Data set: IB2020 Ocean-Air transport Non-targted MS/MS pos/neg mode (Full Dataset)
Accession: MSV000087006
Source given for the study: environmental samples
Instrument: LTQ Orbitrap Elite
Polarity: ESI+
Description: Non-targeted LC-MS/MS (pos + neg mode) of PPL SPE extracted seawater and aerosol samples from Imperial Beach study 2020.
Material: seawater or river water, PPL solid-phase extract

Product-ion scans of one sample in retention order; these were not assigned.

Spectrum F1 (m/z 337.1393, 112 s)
```text
[205.0981,1]
[263.1040,1]
[273.0862,1]
[273.1231,1]
[274.1082,1]
[275.1036,1]
[275.1401,2]
[276.1238,1]
[277.0840,1]
[277.1189,1]
[291.1008,3]
[291.1313,3]
[292.0825,1]
[292.1192,1]
[293.1165,1]
[293.1509,2]
[301.0824,1]
[301.1185,2]
[302.1033,1]
[305.1133,2]
[309.1111,1]
[319.0932,4]
[319.1295,17]
[320.0775,1]
[320.1147,2]
[337.1406,100]
```

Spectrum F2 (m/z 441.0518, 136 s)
```text
[223.1071,3]
[226.0700,3]
[227.1028,3]
[241.1180,3]
[253.1174,3]
[258.0964,5]
[267.1343,3]
[271.0921,5]
[283.1283,80]
[285.1440,38]
[297.1440,4]
[299.1231,8]
[313.1388,14]
[314.1469,5]
[395.1462,3]
[423.1374,5]
[441.0507,100]
```

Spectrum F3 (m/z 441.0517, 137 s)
```text
[223.1080,3]
[226.0708,3]
[227.1026,3]
[253.1184,3]
[258.0962,5]
[267.1339,3]
[271.0918,5]
[283.1281,81]
[285.1438,36]
[297.1445,3]
[299.1231,7]
[313.1386,14]
[314.1462,5]
[405.1313,2]
[423.1361,3]
[441.0506,100]
```

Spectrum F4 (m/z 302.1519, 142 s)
```text
[242.1397,1]
[274.1053,1]
[284.1123,1]
[302.1515,100]
```

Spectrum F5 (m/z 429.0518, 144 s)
```text
[186.0986,4]
[230.0892,9]
[245.1125,100]
```

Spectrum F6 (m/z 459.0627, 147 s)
```text
[72.0566,13]
[198.9612,97]
[201.0867,42]
[213.0864,5]
[229.0815,7]
[231.0973,9]
[260.0999,46]
[261.1077,100]
[269.1127,4]
[275.1237,6]
[331.1490,11]
[387.0042,4]
[427.0345,7]
```

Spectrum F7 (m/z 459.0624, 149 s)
```text
[72.0566,14]
[198.9612,98]
[201.0867,39]
[213.0867,4]
[229.0813,7]
[231.0972,9]
[260.0999,46]
[261.1077,100]
[269.1130,4]
[275.1237,4]
[331.1495,9]
[387.0037,5]
[427.0355,7]
[459.0565,6]
```

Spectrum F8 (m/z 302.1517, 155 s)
```text
[185.1642,1]
[198.0756,1]
[238.1058,1]
[242.0818,1]
[242.1751,1]
[256.0958,2]
[258.1280,1]
[260.0921,1]
[266.1033,1]
[274.1052,2]
[284.0559,1]
[284.0920,1]
[284.1114,1]
[284.1889,1]
[285.0888,1]
[285.1231,1]
[302.1481,100]
```

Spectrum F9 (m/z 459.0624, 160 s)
```text
[72.0567,14]
[198.9612,100]
[201.0867,44]
[213.0870,4]
[229.0815,7]
[231.0974,10]
[260.1000,49]
[261.1078,88]
[269.1131,5]
[275.1234,4]
[331.1496,9]
[387.0041,3]
[427.0357,8]
```

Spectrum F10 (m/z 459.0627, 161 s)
```text
[72.0566,14]
[198.9611,100]
[201.0867,42]
[213.0868,5]
[229.0817,7]
[231.0972,10]
[260.0998,47]
[261.1077,88]
[269.1128,6]
[275.1237,4]
[331.1498,9]
[387.0023,3]
[427.0352,11]
[441.1729,3]
[459.0579,3]
```

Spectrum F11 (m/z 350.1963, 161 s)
```text
[203.1025,3]
[286.1089,1]
[288.1950,1]
[290.1032,1]
[304.1203,2]
[304.1568,1]
[305.1506,1]
[314.1050,1]
[314.1412,1]
[322.1272,1]
[332.1145,3]
[332.1525,2]
[332.1859,2]
[333.1445,1]
[350.1963,100]
```

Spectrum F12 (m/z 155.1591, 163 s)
```text
[91.0539,17]
[92.0601,28]
[121.0977,73]
[155.1587,100]
```

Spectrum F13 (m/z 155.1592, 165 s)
```text
[91.0538,17]
[92.0601,29]
[121.0977,76]
[155.1587,100]
```

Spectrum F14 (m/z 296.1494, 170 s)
```text
[74.0233,1]
[149.0960,4]
[160.0755,2]
[161.0953,1]
[165.0909,9]
[176.1057,1]
[178.0861,1]
[186.0762,1]
[189.0915,1]
[190.1220,1]
[191.1065,7]
[192.1017,4]
[208.1330,4]
[218.1161,1]
[222.1124,2]
[223.1328,4]
[224.1275,1]
[232.0967,1]
[232.1330,3]
[236.0920,1]
[236.1280,1]
[238.1073,10]
[250.1082,8]
[250.1437,25]
[254.1393,3]
[260.0916,2]
[260.1277,1]
[264.0850,1]
[264.1219,1]
[268.1180,1]
[278.0629,1]
[278.1012,7]
[278.1386,4]
[278.1793,1]
[296.1502,100]
```

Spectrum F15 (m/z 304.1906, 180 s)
```text
[111.0432,1]
[214.0862,1]
[216.1010,1]
[217.1081,1]
[243.0863,1]
[244.0959,1]
[258.0764,1]
[258.1099,2]
[259.1072,1]
[260.1639,1]
[262.1062,1]
[276.0873,1]
[276.1208,1]
[276.1621,1]
[286.0876,1]
[286.1094,2]
[286.1435,1]
[286.1834,1]
[287.1060,1]
[287.1384,10]
[304.1893,100]
```

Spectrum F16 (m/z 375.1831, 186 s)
```text
[146.9782,1]
[161.0960,1]
[189.0904,1]
[195.0834,1]
[213.0927,1]
[237.0948,1]
[241.0873,1]
[251.1069,1]
[255.1009,1]
[258.1602,1]
[269.1171,2]
[273.1127,1]
[283.1347,1]
[285.1130,1]
[287.1294,4]
[301.1096,1]
[301.1458,1]
[311.0938,1]
[311.1300,2]
[313.1160,1]
[313.1510,1]
[314.1412,1]
[315.0908,1]
[315.1292,2]
[329.1074,2]
[329.1436,3]
[331.1246,1]
[331.1628,1]
[339.1285,1]
[343.1283,1]
[347.1223,1]
[347.1603,1]
[357.1047,3]
[357.1418,6]
[357.1792,2]
[375.1853,100]
```

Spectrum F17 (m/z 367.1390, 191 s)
```text
[189.0903,3]
[191.0766,5]
[205.0842,3]
[233.0805,3]
[243.0985,5]
[257.1168,4]
[261.1117,4]
[275.0658,4]
[275.1288,5]
[285.1115,4]
[289.1122,6]
[293.1127,6]
[293.1466,3]
[303.1255,12]
[304.1162,6]
[305.1444,5]
[306.1312,4]
[307.0848,3]
[307.1269,13]
[313.1063,3]
[317.1126,9]
[321.1049,7]
[321.1414,18]
[322.1261,5]
[325.1395,7]
[331.1232,10]
[332.1118,5]
[335.0852,5]
[335.1218,20]
[335.1581,7]
[339.1263,4]
[349.0999,18]
[349.1367,50]
[349.1750,19]
[350.1231,8]
[367.1437,100]
```

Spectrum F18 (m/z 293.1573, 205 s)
```text
[105.0332,3]
[171.1205,85]
[172.1239,6]
[262.1071,3]
[275.1468,5]
[293.1569,100]
```

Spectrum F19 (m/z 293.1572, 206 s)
```text
[105.0332,3]
[171.1205,90]
[172.1239,6]
[275.1467,5]
[293.1570,100]
```

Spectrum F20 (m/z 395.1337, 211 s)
```text
[153.0528,15]
[172.9397,30]
[182.0805,15]
[201.0895,15]
[211.1478,34]
[227.1055,15]
[241.1200,13]
[243.0995,14]
[271.0953,15]
[283.1294,14]
[285.1096,20]
[289.1084,19]
[303.1189,25]
[305.1485,14]
[313.1055,18]
[313.1421,13]
[317.1051,24]
[321.1404,17]
[331.1185,45]
[331.1576,14]
[332.1096,12]
[333.1324,29]
[335.1241,31]
[335.1582,22]
[345.1427,19]
[349.1369,56]
[349.1730,21]
[351.1436,18]
[359.1129,28]
[359.1511,21]
[363.1188,38]
[363.1526,27]
[363.2266,12]
[377.1288,92]
[377.1741,100]
[378.1508,13]
```

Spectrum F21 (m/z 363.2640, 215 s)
```text
[346.1278,1]
[363.2632,100]
```

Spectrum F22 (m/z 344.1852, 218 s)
```text
[148.1117,22]
[149.1150,1]
[158.0722,7]
[159.0803,3]
[160.0880,1]
[200.9727,2]
[204.0776,4]
[216.9676,1]
[238.9883,2]
[284.9937,10]
[285.9966,1]
[344.1848,100]
```

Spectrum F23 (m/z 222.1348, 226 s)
```text
[204.1004,1]
[204.1375,2]
[207.1101,1]
[222.1335,100]
```

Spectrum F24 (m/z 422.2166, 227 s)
```text
[177.0912,13]
[189.0915,14]
[261.1119,15]
[267.1376,14]
[269.1164,14]
[285.1479,13]
[287.1290,13]
[299.1251,20]
[313.1445,15]
[316.1541,16]
[317.1040,13]
[327.1239,16]
[331.1221,17]
[341.1373,22]
[345.1364,29]
[349.1322,22]
[359.1131,24]
[359.1555,29]
[360.1458,15]
[361.1274,13]
[361.1668,19]
[363.1535,25]
[369.1346,14]
[370.1281,17]
[373.1373,23]
[377.1273,16]
[377.1733,23]
[379.1364,18]
[387.1516,33]
[388.1378,19]
[391.1494,33]
[405.1200,25]
[405.1628,100]
[405.2032,18]
[406.1492,21]
[422.2111,88]
```

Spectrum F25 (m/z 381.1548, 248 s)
```text
[151.0755,17]
[177.0912,20]
[203.1071,17]
[215.1057,24]
[229.1205,23]
[231.1018,17]
[243.1016,20]
[243.1384,17]
[245.1173,17]
[255.1393,18]
[257.1154,25]
[261.1121,19]
[271.1317,31]
[275.1273,28]
[285.1112,26]
[289.1052,23]
[289.1423,27]
[299.1274,43]
[303.1259,32]
[317.1060,22]
[317.1396,57]
[319.1552,20]
[321.1434,29]
[325.0800,18]
[327.1242,18]
[331.1213,20]
[335.1168,16]
[335.1528,43]
[336.1456,17]
[345.1361,39]
[345.1711,22]
[349.1401,76]
[349.1792,23]
[363.1065,22]
[363.1461,100]
[363.1901,24]
```

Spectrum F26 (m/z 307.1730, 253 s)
```text
[185.1361,100]
[186.1394,8]
[307.1727,80]
```

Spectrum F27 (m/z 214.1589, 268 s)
```text
[213.0697,23]
[214.0758,14]
[214.1207,6]
[214.1584,100]
[214.1908,5]
```

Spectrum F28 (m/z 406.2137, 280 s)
```text
[388.2024,46]
[406.2136,100]
```

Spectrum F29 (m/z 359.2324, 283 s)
```text
[85.0394,3]
[107.0849,5]
[121.1011,3]
[122.0958,6]
[133.1006,9]
[135.0798,12]
[146.0962,3]
[149.0955,18]
[160.1114,4]
[161.0955,13]
[164.1064,13]
[176.1065,8]
[178.1220,7]
[188.1066,4]
[196.1326,14]
[204.1013,3]
[205.1328,76]
[233.1272,5]
[251.1391,9]
[253.1225,2]
[256.1895,3]
[264.1226,4]
[267.1369,4]
[285.1475,3]
[295.1333,4]
[299.1307,5]
[312.1949,3]
[313.1442,7]
[313.1801,3]
[327.1304,3]
[331.1554,3]
[341.1407,7]
[341.1778,5]
[341.2180,5]
[342.2046,4]
[359.2340,100]
```

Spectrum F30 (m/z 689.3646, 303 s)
```text
[190.1222,28]
[191.1266,3]
[220.1327,12]
[221.1360,2]
[248.1275,23]
[249.1309,3]
[307.1641,3]
[533.2834,1]
[615.3618,20]
[616.3658,8]
[617.3685,1]
[689.3624,100]
```

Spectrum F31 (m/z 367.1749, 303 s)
```text
[109.0644,3]
[177.0908,3]
[215.1067,4]
[229.1207,4]
[233.1165,4]
[243.1035,3]
[243.1374,4]
[247.0957,3]
[247.1322,3]
[257.1168,3]
[257.1519,4]
[259.1321,3]
[261.1097,3]
[261.1474,4]
[271.1317,4]
[275.1248,4]
[285.1472,5]
[289.1040,4]
[289.1409,5]
[303.0956,3]
[303.1224,5]
[303.1584,8]
[307.1140,3]
[307.1506,3]
[313.1429,3]
[321.1346,5]
[321.1739,4]
[323.1454,3]
[331.1171,3]
[331.1539,7]
[335.1102,5]
[335.1506,4]
[339.1657,3]
[349.1214,5]
[349.1634,8]
[367.1710,100]
```

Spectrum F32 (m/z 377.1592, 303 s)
```text
[154.9475,3]
[215.1047,3]
[217.1210,2]
[229.1214,3]
[243.1014,3]
[243.1364,4]
[253.1233,3]
[257.1163,4]
[257.1526,3]
[267.1378,5]
[269.1526,3]
[271.1315,5]
[271.1679,3]
[275.1258,3]
[285.1101,3]
[285.1470,7]
[289.1407,4]
[295.1313,4]
[299.1266,6]
[303.1243,4]
[303.1563,5]
[313.1413,12]
[313.1772,5]
[315.1577,4]
[317.1378,7]
[331.1169,3]
[331.1529,12]
[333.1315,3]
[333.1678,3]
[341.1361,7]
[341.1725,4]
[345.1351,5]
[359.1106,3]
[359.1475,17]
[359.1854,7]
[377.1554,100]
```

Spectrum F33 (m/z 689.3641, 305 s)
```text
[57.0535,2]
[67.8796,3]
[69.9772,3]
[91.0686,3]
[93.0701,3]
[112.0214,3]
[117.1344,3]
[190.1217,20]
[191.1422,3]
[197.1329,5]
[220.1332,9]
[248.1269,19]
[248.2115,4]
[359.8771,3]
[423.1772,4]
[460.6900,3]
[464.0845,4]
[534.9410,3]
[561.3029,6]
[615.3616,18]
[689.3648,100]
```

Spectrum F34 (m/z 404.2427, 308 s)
```text
[304.2264,4]
[344.2214,58]
[345.2247,18]
[404.2374,100]
```

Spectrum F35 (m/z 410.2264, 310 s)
```text
[354.2418,5]
[392.2159,100]
[410.2255,41]
```

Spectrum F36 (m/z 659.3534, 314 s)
```text
[176.1064,29]
[177.1102,5]
[206.1169,4]
[207.1198,1]
[234.1117,5]
[235.1154,1]
[585.3513,24]
[586.3546,15]
[587.3578,3]
[659.3515,100]
```

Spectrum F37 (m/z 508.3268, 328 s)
```text
[110.0959,11]
[127.0385,15]
[145.0490,7]
[416.3128,4]
[434.3247,16]
[472.3070,9]
[490.3159,80]
[508.3282,100]
```

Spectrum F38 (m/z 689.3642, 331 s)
```text
[104.1060,1]
[109.0639,1]
[127.0384,2]
[156.1005,1]
[176.1064,39]
[177.1135,3]
[206.1166,3]
[222.9701,1]
[234.1107,5]
[561.3027,2]
[601.3461,34]
[602.3519,6]
[689.3627,100]
```

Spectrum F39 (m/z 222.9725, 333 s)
```text
[95.0599,2]
[96.0677,22]
[113.0592,1]
[205.1213,1]
[222.9720,100]
```

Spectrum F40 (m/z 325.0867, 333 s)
```text
[79.0209,4]
[99.0072,4]
[125.0594,6]
[189.0309,3]
[205.0620,10]
[239.1247,4]
[247.0727,100]
[325.0912,10]
```
